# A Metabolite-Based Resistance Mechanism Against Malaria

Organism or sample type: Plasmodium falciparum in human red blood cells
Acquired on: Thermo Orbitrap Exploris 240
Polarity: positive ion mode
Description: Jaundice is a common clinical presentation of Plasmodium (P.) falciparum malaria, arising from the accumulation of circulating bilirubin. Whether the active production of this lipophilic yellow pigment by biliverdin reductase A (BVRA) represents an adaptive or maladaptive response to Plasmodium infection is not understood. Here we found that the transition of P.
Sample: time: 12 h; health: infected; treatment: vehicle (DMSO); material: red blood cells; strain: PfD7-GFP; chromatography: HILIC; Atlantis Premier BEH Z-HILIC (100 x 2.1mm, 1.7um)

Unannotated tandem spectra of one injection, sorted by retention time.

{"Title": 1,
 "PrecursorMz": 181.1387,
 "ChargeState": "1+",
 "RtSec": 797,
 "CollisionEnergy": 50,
 "mz": [61.0586, 74.0783, 118.4187, 153.0194],
 "rel_int": [45, 100, 51, 51]}

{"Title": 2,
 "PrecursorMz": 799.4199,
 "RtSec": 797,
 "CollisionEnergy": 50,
 "mz": [425.6285],
 "rel_int": [100]}

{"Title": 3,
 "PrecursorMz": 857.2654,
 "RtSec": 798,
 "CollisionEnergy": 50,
 "mz": [477.0259, 644.2767],
 "rel_int": [100, 99]}

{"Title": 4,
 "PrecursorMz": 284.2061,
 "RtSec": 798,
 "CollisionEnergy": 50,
 "mz": [89.8917, 167.1109, 183.9526, 194.8073, 256.1196],
 "rel_int": [92, 97, 89, 100, 94]}

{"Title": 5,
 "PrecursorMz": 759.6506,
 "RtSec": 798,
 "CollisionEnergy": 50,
 "mz": [84.0802, 86.0968, 110.0712, 120.0808, 142.8131, 306.0351, 372.4073],
 "rel_int": [56, 34, 100, 28, 31, 28, 29]}

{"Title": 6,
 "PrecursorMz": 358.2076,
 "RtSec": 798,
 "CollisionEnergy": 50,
 "mz": [70.0653, 84.0803, 119.0102, 120.9659, 244.1649, 326.0050],
 "rel_int": [100, 44, 47, 85, 44, 40]}

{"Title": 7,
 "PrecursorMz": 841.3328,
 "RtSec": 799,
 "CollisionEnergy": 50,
 "mz": [654.3700, 749.4230, 767.4507],
 "rel_int": [100, 89, 68]}

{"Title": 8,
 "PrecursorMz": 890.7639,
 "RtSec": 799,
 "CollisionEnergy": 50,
 "mz": [654.3598, 767.4435, 772.9317, 852.3443, 879.5787],
 "rel_int": [67, 100, 60, 60, 72]}

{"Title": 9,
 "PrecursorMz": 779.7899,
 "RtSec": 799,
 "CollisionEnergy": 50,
 "mz": [424.0567, 611.7988],
 "rel_int": [100, 92]}

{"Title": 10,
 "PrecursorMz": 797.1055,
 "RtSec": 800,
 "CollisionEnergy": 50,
 "mz": [906.5658, 1105.5881, 1443.1567, 2877.4832],
 "rel_int": [100, 85, 88, 98]}

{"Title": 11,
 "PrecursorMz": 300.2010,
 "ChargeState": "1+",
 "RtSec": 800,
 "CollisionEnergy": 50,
 "mz": [125.0856, 139.3913, 168.1084, 182.3195, 235.8295, 248.5837],
 "rel_int": [89, 100, 94, 94, 91, 69]}

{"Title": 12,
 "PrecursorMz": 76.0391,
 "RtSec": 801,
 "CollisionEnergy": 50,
 "mz": [53.1406, 76.0394],
 "rel_int": [62, 100]}
